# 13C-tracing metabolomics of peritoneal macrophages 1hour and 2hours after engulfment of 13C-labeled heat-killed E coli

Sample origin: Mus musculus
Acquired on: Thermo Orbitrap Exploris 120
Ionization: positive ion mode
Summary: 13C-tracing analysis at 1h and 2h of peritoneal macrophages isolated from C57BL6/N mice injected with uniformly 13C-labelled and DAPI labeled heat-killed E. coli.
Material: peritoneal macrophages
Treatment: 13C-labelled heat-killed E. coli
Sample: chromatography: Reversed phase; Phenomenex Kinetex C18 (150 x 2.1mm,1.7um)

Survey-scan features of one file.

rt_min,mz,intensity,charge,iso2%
1.74,750.898,1.6e5,-,-
1.74,635.617,1.3e5,-,-
1.74,787.244,1.3e5,3,-
1.74,518.756,1.2e5,-,-
1.74,519.007,1.2e5,-,-
1.74,769.334,1.1e5,-,-
1.74,821.030,8.2e4,-,-
1.74,808.598,1.1e6,1,-
1.74,845.814,7.7e5,-,-
1.74,846.215,7.1e5,-,-
1.74,846.015,7.0e5,-,-
1.74,834.611,6.5e5,-,-
1.74,834.410,5.0e5,-,-
1.74,846.416,4.8e5,-,-
1.74,834.811,4.5e5,-,-
1.74,848.618,4.4e5,-,-
1.74,849.018,4.3e5,-,-
1.74,835.011,3.7e5,-,-
1.74,849.219,3.3e5,-,-
1.74,835.212,2.2e5,-,-
1.74,849.419,1.7e5,-,-
1.74,891.836,1.5e5,-,-
1.74,892.036,1.3e5,-,-
1.74,892.237,1.0e5,-,-
1.74,892.638,7.1e4,-,-
1.75,857.228,1.5e5,-,-
1.75,857.428,1.3e5,-,-
1.75,857.628,7.8e4,-,-
1.75,857.829,6.0e4,-,-
1.75,820.211,4.4e5,-,-
1.75,820.412,3.4e5,-,-
1.75,820.011,3.2e5,-,-
1.75,820.612,1.8e5,-,-
1.75,819.810,1.5e5,-,-
1.77,710.611,8.8e5,-,-
1.77,711.112,3.2e5,-,-
1.77,660.096,1.4e5,-,-
1.77,870.444,9.1e4,-,-
1.77,710.360,5.6e5,2,-
1.77,882.895,2.2e5,-,-
1.77,782.704,1.2e5,-,-
1.77,947.145,9.1e4,-,-
1.77,357.716,7.4e4,-,-
1.78,81.521,5.6e5,-,-
1.78,304.212,5.1e5,-,-
1.78,313.155,4.5e5,-,-
1.78,82.537,4.4e5,-,-
1.78,318.181,4.2e5,-,-
1.78,245.186,3.3e5,-,-
1.78,352.166,2.6e5,-,-
1.78,171.138,1.0e6,-,-
1.78,260.186,8.3e5,-,-
1.78,158.961,6.0e5,-,-
1.78,189.149,5.9e5,-,-
1.78,459.257,4.2e5,-,-
1.78,211.130,3.7e5,-,-
1.78,583.272,3.2e5,2,-
1.78,176.143,3.2e5,-,-
1.78,210.110,2.8e5,-,-
1.78,170.118,2.3e5,-,-
1.78,239.175,2.0e5,-,-
1.78,99.531,2.0e5,-,-
1.78,199.988,1.8e5,-,-
1.78,782.858,1.7e5,-,-
1.78,870.193,1.6e5,-,-
1.78,547.754,1.4e5,-,-
1.78,253.141,1.4e5,-,-
1.78,171.993,1.1e5,-,-
1.78,172.977,7.9e4,-,-
1.79,259.202,4.3e5,-,-
1.79,99.014,3.4e5,-,-
1.79,171.099,3.2e5,-,-
1.79,113.096,2.3e5,-,-
1.79,126.972,1.4e5,-,-
1.79,116.524,1.1e5,-,-
1.79,176.972,1.1e5,-,-
1.79,110.522,5.6e5,-,-
1.79,363.238,3.5e5,-,-
1.79,125.986,1.9e5,-,-
1.79,90.008,1.8e5,-,-
1.79,158.003,1.7e5,-,-
1.79,201.008,1.7e5,-,-
1.79,110.519,1.7e5,-,-
1.79,200.972,1.5e5,-,-
1.79,181.996,1.2e5,-,-
1.79,307.115,1.2e5,-,-
1.79,100.011,1.1e5,-,-
1.79,744.729,1.0e5,-,-
1.79,141.959,6.1e5,-,-
1.79,97.515,3.7e5,-,-
1.79,159.969,2.3e5,-,-
1.79,141.114,2.1e5,-,-
1.79,119.086,2.0e5,-,-
1.79,214.141,1.7e5,-,-
1.79,255.157,1.7e5,-,-
1.79,293.186,1.3e5,-,-
1.79,283.263,1.1e5,-,-
1.79,154.967,8.8e4,-,-
1.79,190.159,7.0e4,-,-
1.80,99.014,4.2e5,-,-
1.80,186.956,2.0e5,-,-
1.80,99.012,1.6e5,-,-
1.80,112.519,1.4e5,-,-
1.80,73.532,1.2e5,-,-
1.80,108.518,9.5e4,-,-
1.80,87.004,9.5e4,-,-
1.80,204.105,1.1e6,-,-
1.80,403.233,6.5e5,1,-
1.80,195.993,3.1e5,-,-
1.80,100.076,2.2e5,-,-
1.80,203.085,2.0e5,-,-
1.80,345.227,1.8e5,-,-
1.80,329.159,9.3e4,-,-
1.81,385.220,6.1e5,1,-
1.81,112.520,2.2e5,-,-
1.81,169.122,1.6e5,-,-
1.81,343.212,1.3e5,-,-
1.81,218.211,1.2e5,-,-
1.81,85.084,1.1e5,-,-
1.81,169.977,9.6e4,-,-
1.81,140.951,7.0e4,-,-
1.81,90.008,2.0e5,-,-
1.81,117.960,1.7e5,-,-
1.81,167.999,1.3e5,-,-
1.81,184.485,1.2e5,-,-
1.81,165.983,1.1e5,-,-
1.81,155.994,8.0e4,-,-
1.82,118.086,2.5e5,-,-
1.82,68.994,1.2e5,-,-
1.82,167.107,5.9e4,-,-
1.82,353.117,3.7e5,-,-
1.82,331.205,3.0e5,1,-
1.82,172.133,2.6e5,-,-
1.82,194.115,1.8e5,-,-
1.82,167.013,1.6e5,-,-
1.82,102.536,1.5e5,-,-
1.82,241.180,8.8e4,-,-
1.82,101.509,8.7e4,-,-
1.82,191.164,6.4e4,-,-
1.82,330.228,5.4e4,-,-
1.83,77.999,2.0e5,-,-
1.83,185.154,1.4e5,-,-
1.83,257.168,1.3e5,-,-
1.83,191.001,9.4e4,-,-
1.83,76.039,9.4e4,-,-
1.83,110.542,6.9e4,-,-
1.83,143.997,6.6e4,-,-
1.83,99.014,3.5e5,-,-
1.83,88.509,2.1e5,-,-
1.83,332.243,2.0e5,-,-
1.83,303.058,1.5e5,-,-
1.83,174.953,1.3e5,-,-
1.83,180.990,9.1e4,-,-
1.83,111.969,8.6e4,-,-
1.83,419.264,7.9e4,-,-
1.83,183.988,7.0e4,-,-
1.84,94.045,4.6e5,-,-
1.84,131.974,3.0e5,-,-
1.84,112.520,2.1e5,-,-
1.84,122.547,2.0e5,-,-
1.84,223.181,1.9e5,-,-
1.84,178.991,1.8e5,-,-
1.84,273.167,1.4e5,-,-
1.84,288.217,1.2e5,-,-
1.84,251.185,1.0e5,-,-
1.84,94.546,6.6e4,-,-
1.84,408.213,5.7e4,-,-
1.84,249.957,5.5e4,-,-
1.84,132.102,5.5e4,-,-
1.84,172.956,4.0e5,-,-
1.84,305.153,1.9e5,-,-
1.84,235.094,9.2e4,-,-
1.84,327.135,7.4e4,-,-
1.84,201.185,5.8e4,-,-
1.84,108.023,5.6e4,-,-
1.84,137.133,1.5e5,-,-
1.84,97.065,7.0e4,-,-
1.85,115.076,9.3e5,1,-
1.85,217.180,1.9e5,-,-
1.85,209.201,9.9e4,-,-
1.85,218.121,5.8e5,1,-
1.85,441.246,5.5e5,1,-
1.85,401.253,1.5e5,1,-
1.85,198.149,7.9e4,-,-
1.85,269.136,7.0e4,-,-
1.85,216.159,6.8e4,-,-
1.85,271.115,6.2e4,-,-
1.86,118.528,2.7e5,-,-
1.86,98.014,1.7e5,-,-
1.86,445.277,1.3e5,-,-
1.86,339.137,1.1e5,-,-
1.86,423.295,1.1e5,-,-
1.86,133.975,6.5e4,-,-
1.86,109.524,5.4e4,-,-
1.86,109.023,6.1e5,-,-
1.86,156.991,5.0e5,-,-
1.86,239.162,2.3e5,-,-
1.86,291.196,1.1e5,-,-
1.86,152.995,9.4e4,-,-
1.86,325.227,8.2e4,-,-
1.86,128.107,7.6e4,-,-
1.86,202.126,5.5e4,-,-
1.87,238.090,2.9e5,-,-
1.87,187.133,9.9e4,-,-
1.87,358.259,6.0e4,-,-
1.87,806.433,5.6e4,-,-
1.87,110.522,8.0e5,-,-
1.87,114.074,7.0e5,-,-
1.87,199.169,5.0e5,1,-
1.87,115.964,4.0e5,-,-
1.87,246.243,3.9e5,1,-
1.87,345.227,3.1e5,1,-
1.87,346.009,2.8e5,-,-
1.87,309.206,7.7e4,-,-
1.88,111.519,2.4e5,-,-
1.88,337.125,9.8e4,-,-
1.88,183.988,9.2e4,-,-
1.88,359.107,8.3e4,-,-
1.88,98.510,6.5e4,-,-
1.88,297.055,6.2e4,-,-
1.88,186.149,5.9e4,-,-
1.88,310.162,5.9e4,-,-
1.88,283.188,5.5e4,-,-
1.88,119.014,2.7e5,-,-
1.88,158.986,2.2e5,-,-
1.88,309.227,7.3e4,-,-
1.89,185.115,9.8e5,1,-
1.89,127.112,9.5e5,1,-
1.89,100.510,6.0e5,-,-
1.89,145.122,3.1e5,-,-
1.89,174.957,1.9e5,-,-
1.89,143.959,6.6e4,-,-
1.89,207.186,6.6e4,-,-
1.89,90.507,8.1e5,-,-
1.89,163.133,5.0e5,1,-
1.89,139.988,4.6e5,-,-
1.89,107.071,1.1e5,-,-
1.89,100.014,1.0e5,-,-
1.89,119.528,8.3e4,-,-
1.89,156.991,5.1e5,-,-
1.89,212.164,2.5e5,-,-
1.89,230.175,1.6e5,-,-
1.89,360.274,1.1e5,-,-
1.89,252.157,9.6e4,-,-
1.89,140.996,9.3e4,-,-
1.89,213.983,5.4e4,-,-
1.90,184.986,7.0e5,-,-
1.90,327.217,3.8e5,1,-
1.90,186.981,2.8e5,-,-
1.90,141.983,1.7e5,-,-
1.90,207.159,1.2e5,-,-
1.90,339.284,1.1e5,-,-
1.90,229.141,1.0e5,-,-
1.90,279.019,9.0e4,-,-
1.90,390.285,8.0e4,-,-
1.90,411.304,6.6e4,-,-
1.90,384.275,6.2e4,-,-
1.90,786.448,5.8e4,-,-
1.90,252.973,5.4e4,-,-
1.90,367.209,5.9e5,1,-
1.90,112.520,2.9e5,-,-
1.90,349.258,1.7e5,1,-
1.90,114.017,1.4e5,-,-
1.90,172.206,1.3e5,-,-
1.90,313.237,9.6e4,-,-
1.90,454.274,7.0e4,-,-
1.90,251.162,6.0e4,-,-
1.91,113.017,4.2e5,-,-
1.91,130.533,2.5e5,-,-
1.91,371.240,1.3e5,-,-
1.91,183.078,1.1e5,-,-
1.91,89.008,9.4e4,-,-
1.91,233.078,7.8e4,-,-
1.91,176.952,5.9e4,-,-
1.91,232.137,1.0e6,1,5
1.91,111.522,7.3e5,-,-
1.91,90.009,1.5e5,-,-
1.91,213.185,1.3e5,-,-
1.91,132.035,1.2e5,-,-
1.91,293.095,1.0e5,-,-
1.91,353.145,6.0e4,-,-
1.91,268.063,5.7e4,-,-
1.91,235.147,5.4e4,-,-
1.92,207.018,2.6e5,-,-
1.92,130.522,2.1e5,-,-
1.92,216.196,1.9e5,-,-
1.92,307.217,1.2e5,-,-
1.92,209.013,1.1e5,-,-
1.92,183.138,7.3e4,-,-
1.92,238.178,5.7e4,-,-
1.92,335.106,3.9e5,1,-
1.92,160.043,1.9e5,-,-
1.92,176.071,1.5e5,-,-
1.92,357.088,1.3e5,-,-
1.92,295.151,5.8e4,-,-
1.92,448.291,5.7e4,-,-
1.92,91.008,5.3e4,-,-
1.93,132.531,3.9e5,-,-
1.93,200.165,1.3e5,-,-
1.93,222.146,1.2e5,-,-
1.93,376.233,9.1e4,-,-
1.93,420.259,8.0e4,-,-
1.93,464.285,7.5e4,-,-
1.93,332.207,6.2e4,-,-
1.93,320.258,5.9e4,-,-
1.93,133.530,5.9e4,-,-
1.93,131.534,9.9e5,-,-
1.93,413.247,2.7e5,1,-
1.93,386.290,1.4e5,-,-
1.93,135.081,7.2e4,-,-
1.93,367.173,6.9e4,-,-
1.93,367.991,6.4e4,-,-
1.93,383.204,5.6e4,-,-
1.93,226.180,6.8e5,1,-
1.93,244.191,6.7e5,1,-
1.93,266.173,3.8e5,1,-
1.93,91.505,2.7e5,-,-
1.93,171.149,1.9e5,-,-
1.93,269.211,7.3e4,-,-
1.93,790.559,6.1e4,-,-
1.94,524.371,1.0e6,1,-
1.94,318.300,4.4e5,1,-
1.94,271.274,2.5e5,1,-
1.94,301.285,1.6e5,-,-
1.94,175.169,1.1e5,-,-
1.94,290.269,1.0e5,-,-
1.94,354.932,8.2e4,-,-
1.94,482.361,7.6e4,-,-
1.94,251.619,7.3e4,-,-
1.94,141.091,5.8e4,-,-
1.94,362.327,5.5e4,-,-
1.94,405.285,8.2e5,1,-
1.94,422.311,4.9e5,1,-
1.94,450.343,2.1e5,1,-
1.94,369.263,1.7e5,-,-
1.94,508.376,1.0e5,-,-
1.94,199.130,9.8e4,-,-
1.94,415.261,7.4e4,-,-
1.94,250.619,6.4e4,-,-
1.94,316.285,6.4e4,-,-
1.94,157.159,5.4e4,-,-
1.95,285.290,1.5e5,-,-
1.95,120.026,1.1e5,-,-
1.95,165.991,1.0e5,-,-
1.95,184.002,6.7e4,-,-
1.95,272.258,1.0e5,-,-
1.95,230.106,6.5e4,-,-
1.95,526.378,5.8e4,-,-
1.96,388.306,2.3e5,-,-
1.96,244.264,2.0e5,-,-
1.96,245.211,1.9e5,-,-
1.96,186.222,1.2e5,-,-
1.96,415.763,6.4e4,-,-
1.96,344.258,5.7e4,-,-
1.96,726.525,5.4e4,-,-
1.96,344.280,3.6e5,1,-
1.96,227.201,3.1e5,1,-
1.96,267.193,8.8e4,-,-
1.96,219.195,8.2e4,-,-
1.96,244.137,7.4e4,-,-
1.97,288.290,1.7e5,-,-
1.97,429.217,5.1e5,1,-
1.97,365.278,5.0e5,1,-
1.97,240.232,1.1e5,-,-
1.97,224.988,8.0e4,-,-
1.97,213.110,6.6e4,-,-
1.98,214.180,5.9e5,1,-
1.98,236.162,4.2e5,1,-
1.98,298.274,1.8e5,-,-
1.98,197.154,1.2e5,-,-
1.98,215.164,1.2e5,-,-
1.98,407.756,1.0e5,-,-
1.98,503.296,9.2e4,-,-
1.98,99.081,8.0e4,-,-
1.98,124.087,1.0e5,-,-
1.98,227.164,9.3e4,-,-
1.98,179.143,6.6e4,-,-
1.98,381.188,6.2e4,-,-
1.98,280.263,6.1e4,-,-
1.98,230.248,8.5e5,1,-
1.98,163.112,4.8e5,1,-
1.98,216.141,2.4e5,1,-
1.98,249.162,2.1e5,-,-
1.98,186.131,1.9e5,-,-
1.98,546.353,1.6e5,1,-
1.98,414.322,1.3e5,-,-
1.98,369.225,8.5e4,-,-
1.98,339.178,6.3e4,-,-
1.98,311.146,5.4e4,-,-
1.99,370.295,1.9e5,1,-
1.99,415.194,6.7e4,-,-
1.99,339.289,5.6e4,-,-
1.99,299.110,4.4e5,1,-
1.99,375.212,1.9e5,-,-
1.99,322.186,1.7e5,-,-
1.99,277.128,1.6e5,-,-
1.99,200.237,1.6e5,-,-
1.99,213.601,1.5e5,2,-
1.99,725.520,1.4e5,2,-
1.99,235.114,1.2e5,-,-
